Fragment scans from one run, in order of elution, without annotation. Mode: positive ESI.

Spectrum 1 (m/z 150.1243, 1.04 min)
medium [5-25%]: 116.929; 120.078; 121.080; 133.089; 134.942; 134.980; 136.109. strong [25-100%]: 134.096; 135.103; 150.125.

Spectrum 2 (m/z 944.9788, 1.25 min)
strong [25-100%]: 107.968; 138.134; 268.955; 294.927; 554.882; 743.855; 751.223; 761.057; 787.728; 800.712.

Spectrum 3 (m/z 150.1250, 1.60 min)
weak [0-5%]: 134.943; 136.125. medium [5-25%]: 92.912; 94.057; 108.080; 116.929; 120.081; 124.019; 148.118. strong [25-100%]: 134.094; 135.104; 150.126.

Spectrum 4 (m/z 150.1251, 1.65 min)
weak [0-5%]: 99.002. medium [5-25%]: 94.065; 107.083; 115.049; 117.054; 118.982; 120.078; 120.094; 121.027; 121.078; 134.943; 136.100; 137.109; 150.126. strong [25-100%]: 134.094; 135.104.

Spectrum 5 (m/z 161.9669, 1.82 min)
medium [5-25%]: 101.951; 102.028; 102.951; 115.050; 116.972; 117.065; 117.928; 119.957; 121.089; 122.017; 127.059; 128.047; 132.083; 134.943; 145.060; 149.122; 155.059. strong [25-100%]: 144.080.

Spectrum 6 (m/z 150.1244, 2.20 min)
medium [5-25%]: 90.977; 108.080; 118.060; 120.082; 121.089; 132.080; 148.111; 150.128. strong [25-100%]: 134.095; 135.101; 136.111.

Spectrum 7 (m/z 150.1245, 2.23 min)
weak [0-5%]: 67.930. medium [5-25%]: 93.064; 105.070; 107.073; 116.929; 117.930; 120.079; 121.085; 122.103; 133.093; 136.105; 150.126. strong [25-100%]: 134.097; 135.104.

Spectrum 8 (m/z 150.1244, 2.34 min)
medium [5-25%]: 90.977; 95.075; 104.010; 106.064; 116.931; 117.071; 120.081; 135.147; 145.015; 150.125. strong [25-100%]: 134.097; 135.104.

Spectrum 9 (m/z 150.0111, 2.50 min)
medium [5-25%]: 97.937; 108.082; 110.010; 119.013; 119.069; 120.075; 121.027; 122.098; 124.952; 125.964; 128.018; 132.001; 134.101; 137.113. strong [25-100%]: 135.104; 136.112.

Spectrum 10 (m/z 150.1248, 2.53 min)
weak [0-5%]: 135.877. medium [5-25%]: 91.055; 107.048; 108.078; 108.907; 118.065; 120.081; 121.078; 134.943; 136.978. strong [25-100%]: 134.098; 135.105.

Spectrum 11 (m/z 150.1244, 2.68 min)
medium [5-25%]: 106.062; 107.075; 115.056; 116.929; 120.079; 122.094; 136.117; 150.126. strong [25-100%]: 134.095; 135.104.

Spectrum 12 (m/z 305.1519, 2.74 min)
strong [25-100%]: 119.085; 131.003; 139.048; 146.052; 147.042; 154.015; 154.085; 168.927; 182.087; 216.831; 218.058; 223.020; 236.932; 242.897; 245.054; 285.024; 285.176; 297.036.

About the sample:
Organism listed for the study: Scleractinia
Instrument: maXis
Preparation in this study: Scrapings from ARMS units extracted and analysed by LC-MS/MS on a Bruker maXis qTOF.
Material: ARMS unit scrapings
Method: maXis qTOF LC-MS
Setting: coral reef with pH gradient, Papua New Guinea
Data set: Papua New Guinea pH gradient ARMS
Repository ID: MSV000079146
